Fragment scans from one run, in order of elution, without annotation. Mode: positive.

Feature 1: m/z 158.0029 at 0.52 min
78.998 ... 24
97.008 ... 57
106.992 ... 100
125.003 ... 100

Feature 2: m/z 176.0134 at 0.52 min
78.998 ... 9
97.008 ... 32
106.992 ... 70
125.003 ... 100
158.003 ... 31
176.013 ... 11

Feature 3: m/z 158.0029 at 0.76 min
78.998 ... 22
84.960 ... 14
97.008 ... 58
98.061 ... 6
106.992 ... 91
125.003 ... 100

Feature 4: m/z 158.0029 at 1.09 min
78.998 ... 20
97.008 ... 56
98.061 ... 7
106.992 ... 83
125.003 ... 100

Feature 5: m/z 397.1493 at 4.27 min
199.112 ... 40
215.107 ... 44
227.107 ... 48
231.101 ... 47
241.123 ... 45
245.117 ... 48
255.101 ... 43
269.117 ... 48
273.113 ... 54
287.128 ... 55
315.123 ... 96
333.134 ... 100
351.143 ... 44
361.129 ... 80
362.126 ... 64
379.139 ... 90
380.133 ... 71
397.147 ... 55

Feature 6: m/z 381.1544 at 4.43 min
157.101 ... 39
173.096 ... 37
187.112 ... 36
211.112 ... 34
215.107 ... 45
229.122 ... 50
253.122 ... 37
257.117 ... 48
271.133 ... 64
299.128 ... 67
303.124 ... 37
317.139 ... 89
335.151 ... 49
345.134 ... 84
346.133 ... 36
363.147 ... 100
364.139 ... 50
381.160 ... 91

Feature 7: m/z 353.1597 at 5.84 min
161.096 ... 31
171.117 ... 31
187.112 ... 39
201.127 ... 37
215.107 ... 35
229.123 ... 49
243.138 ... 52
247.133 ... 37
261.148 ... 31
271.133 ... 58
275.128 ... 45
289.144 ... 84
307.155 ... 62
317.139 ... 68
318.142 ... 42
335.150 ... 100
336.151 ... 54
353.156 ... 55

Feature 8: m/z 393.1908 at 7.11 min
119.086 ... 39
157.101 ... 41
171.117 ... 41
199.112 ... 40
269.154 ... 60
283.169 ... 44
287.164 ... 38
297.149 ... 46
311.164 ... 53
315.159 ... 45
329.175 ... 92
347.186 ... 53
357.170 ... 68
358.172 ... 38
375.137 ... 42
375.181 ... 100
376.184 ... 57
393.197 ... 99

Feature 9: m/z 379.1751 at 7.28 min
107.086 ... 36
119.086 ... 35
145.101 ... 37
157.101 ... 37
227.143 ... 38
255.138 ... 49
269.153 ... 39
287.164 ... 38
297.149 ... 41
301.143 ... 44
315.159 ... 79
333.170 ... 53
343.153 ... 48
343.188 ... 39
344.157 ... 54
361.164 ... 81
362.166 ... 73
379.174 ... 100

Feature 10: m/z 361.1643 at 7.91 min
119.086 ... 19
133.101 ... 16
157.101 ... 15
159.117 ... 16
171.116 ... 17
213.127 ... 15
223.148 ... 16
255.138 ... 28
269.154 ... 21
297.149 ... 22
297.186 ... 21
315.159 ... 30
315.197 ... 17
325.143 ... 16
325.180 ... 17
343.154 ... 37
343.192 ... 35
361.163 ... 100

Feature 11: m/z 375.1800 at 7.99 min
119.086 ... 15
157.102 ... 14
173.096 ... 13
211.147 ... 12
213.128 ... 12
225.128 ... 11
269.154 ... 16
283.169 ... 22
297.149 ... 15
311.164 ... 23
311.200 ... 15
315.159 ... 13
329.175 ... 23
339.159 ... 14
339.196 ... 12
357.169 ... 26
357.206 ... 19
375.179 ... 100

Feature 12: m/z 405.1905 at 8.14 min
107.086 ... 18
109.065 ... 14
119.086 ... 16
145.101 ... 15
149.096 ... 14
171.117 ... 14
173.096 ... 15
225.128 ... 14
281.153 ... 14
341.174 ... 15
341.209 ... 17
359.185 ... 20
369.171 ... 20
369.206 ... 17
387.174 ... 29
387.224 ... 24
388.181 ... 17
405.190 ... 100

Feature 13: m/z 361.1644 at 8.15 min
107.086 ... 20
119.086 ... 20
145.101 ... 20
157.102 ... 19
213.128 ... 19
241.123 ... 19
269.154 ... 24
283.167 ... 19
297.149 ... 26
297.185 ... 28
301.144 ... 19
315.159 ... 31
315.196 ... 27
325.143 ... 21
325.180 ... 25
343.153 ... 36
343.191 ... 42
361.163 ... 100

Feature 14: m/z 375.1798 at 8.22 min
95.086 ... 14
105.070 ... 15
107.086 ... 16
109.065 ... 14
145.101 ... 16
157.101 ... 14
171.117 ... 15
173.097 ... 17
187.111 ... 15
283.169 ... 17
311.164 ... 27
311.201 ... 17
329.174 ... 25
329.211 ... 14
339.158 ... 18
357.169 ... 32
357.207 ... 21
375.178 ... 100

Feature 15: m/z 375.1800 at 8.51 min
107.086 ... 11
145.102 ... 11
157.101 ... 15
159.117 ... 13
171.117 ... 13
213.128 ... 11
269.154 ... 11
283.170 ... 12
297.149 ... 13
311.165 ... 15
311.201 ... 14
315.161 ... 13
329.175 ... 16
339.159 ... 17
343.155 ... 11
357.169 ... 26
357.202 ... 21
375.179 ... 100

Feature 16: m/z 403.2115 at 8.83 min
95.086 ... 20
107.086 ... 22
133.101 ... 19
145.102 ... 16
157.102 ... 17
171.117 ... 19
173.097 ... 18
223.148 ... 16
225.128 ... 18
227.143 ... 17
321.185 ... 15
339.195 ... 25
357.206 ... 27
367.152 ... 23
367.191 ... 20
385.201 ... 39
386.205 ... 17
403.216 ... 100

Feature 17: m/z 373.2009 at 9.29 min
93.070 ... 11
98.985 ... 12
105.070 ... 12
107.086 ... 16
109.065 ... 12
121.102 ... 14
133.101 ... 11
135.081 ... 13
159.117 ... 12
183.117 ... 13
187.112 ... 11
295.170 ... 11
309.185 ... 17
327.195 ... 17
337.179 ... 18
355.153 ... 13
355.191 ... 26
373.200 ... 100

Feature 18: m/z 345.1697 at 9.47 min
83.050 ... 25
119.086 ... 29
133.101 ... 25
145.102 ... 22
157.101 ... 25
171.117 ... 23
173.096 ... 22
183.117 ... 26
187.111 ... 25
197.133 ... 21
239.143 ... 22
267.138 ... 23
285.150 ... 22
299.165 ... 33
299.201 ... 34
327.159 ... 31
327.197 ... 53
345.169 ... 100

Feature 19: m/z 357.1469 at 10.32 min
81.071 ... 4
95.086 ... 5
107.086 ... 4
109.102 ... 4
119.086 ... 5
121.102 ... 4
133.102 ... 4
145.102 ... 4
159.117 ... 5
171.117 ... 4
183.117 ... 4
209.133 ... 4
211.149 ... 4
297.186 ... 4
311.201 ... 5
339.196 ... 7
339.233 ... 4
357.148 ... 100

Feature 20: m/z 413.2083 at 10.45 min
81.070 ... 94
95.050 ... 59
95.086 ... 88
107.086 ... 100
109.102 ... 87
119.086 ... 67
121.101 ... 70
131.086 ... 67
133.101 ... 98
135.081 ... 66
145.101 ... 82
157.101 ... 60
159.117 ... 63
161.095 ... 60
171.117 ... 83
199.149 ... 75
395.219 ... 65
395.262 ... 67

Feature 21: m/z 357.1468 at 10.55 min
81.070 ... 7
91.055 ... 9
95.086 ... 8
107.086 ... 9
109.102 ... 5
119.086 ... 9
121.101 ... 6
123.117 ... 6
129.070 ... 9
131.086 ... 7
133.102 ... 10
145.101 ... 6
157.101 ... 5
159.118 ... 7
197.134 ... 5
339.194 ... 9
339.232 ... 9
357.148 ... 100

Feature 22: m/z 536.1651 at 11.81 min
91.058 ... 12
149.045 ... 20
167.055 ... 26
223.064 ... 5
225.043 ... 5
239.095 ... 8
281.051 ... 17
283.030 ... 7
299.062 ... 100
344.976 ... 16
359.028 ... 8
415.037 ... 12

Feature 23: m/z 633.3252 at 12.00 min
88.872 ... 1
224.044 ... 1
239.088 ... 1
371.166 ... 1
391.932 ... 1
513.378 ... 13
553.365 ... 1
633.326 ... 100

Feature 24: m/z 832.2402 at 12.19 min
91.058 ... 57
149.045 ... 20
167.056 ... 33
221.084 ... 20
225.043 ... 25
239.095 ... 51
268.979 ... 10
281.052 ... 12
283.031 ... 7
285.010 ... 37
299.062 ... 88
303.020 ... 7
344.976 ... 14
355.070 ... 100
359.029 ... 28
373.080 ... 13
415.037 ... 11
418.996 ... 10

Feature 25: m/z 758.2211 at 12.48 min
91.058 ... 35
149.045 ... 22
167.055 ... 30
221.085 ... 12
225.043 ... 20
227.022 ... 4
239.094 ... 24
281.052 ... 15
283.030 ... 5
285.010 ... 9
299.062 ... 100
341.017 ... 5
344.977 ... 16
355.070 ... 11
359.028 ... 34
415.038 ... 16
429.087 ... 10

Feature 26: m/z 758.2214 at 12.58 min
91.058 ... 28
149.045 ... 20
167.055 ... 28
221.085 ... 9
225.043 ... 17
227.022 ... 4
239.095 ... 22
281.051 ... 13
283.032 ... 5
285.010 ... 9
299.062 ... 100
344.977 ... 14
355.070 ... 14
359.028 ... 37
415.037 ... 15
429.088 ... 11
503.107 ... 5

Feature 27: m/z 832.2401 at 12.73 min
91.058 ... 75
149.045 ... 23
167.055 ... 43
210.213 ... 6
221.085 ... 29
225.042 ... 27
239.095 ... 61
268.978 ... 9
281.052 ... 16
283.030 ... 10
285.010 ... 43
299.062 ... 100
344.977 ... 21
355.070 ... 92
359.028 ... 27
373.081 ... 11
415.037 ... 8
418.997 ... 13

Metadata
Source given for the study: environmental samples
Instrument: Q Exactive
Preparation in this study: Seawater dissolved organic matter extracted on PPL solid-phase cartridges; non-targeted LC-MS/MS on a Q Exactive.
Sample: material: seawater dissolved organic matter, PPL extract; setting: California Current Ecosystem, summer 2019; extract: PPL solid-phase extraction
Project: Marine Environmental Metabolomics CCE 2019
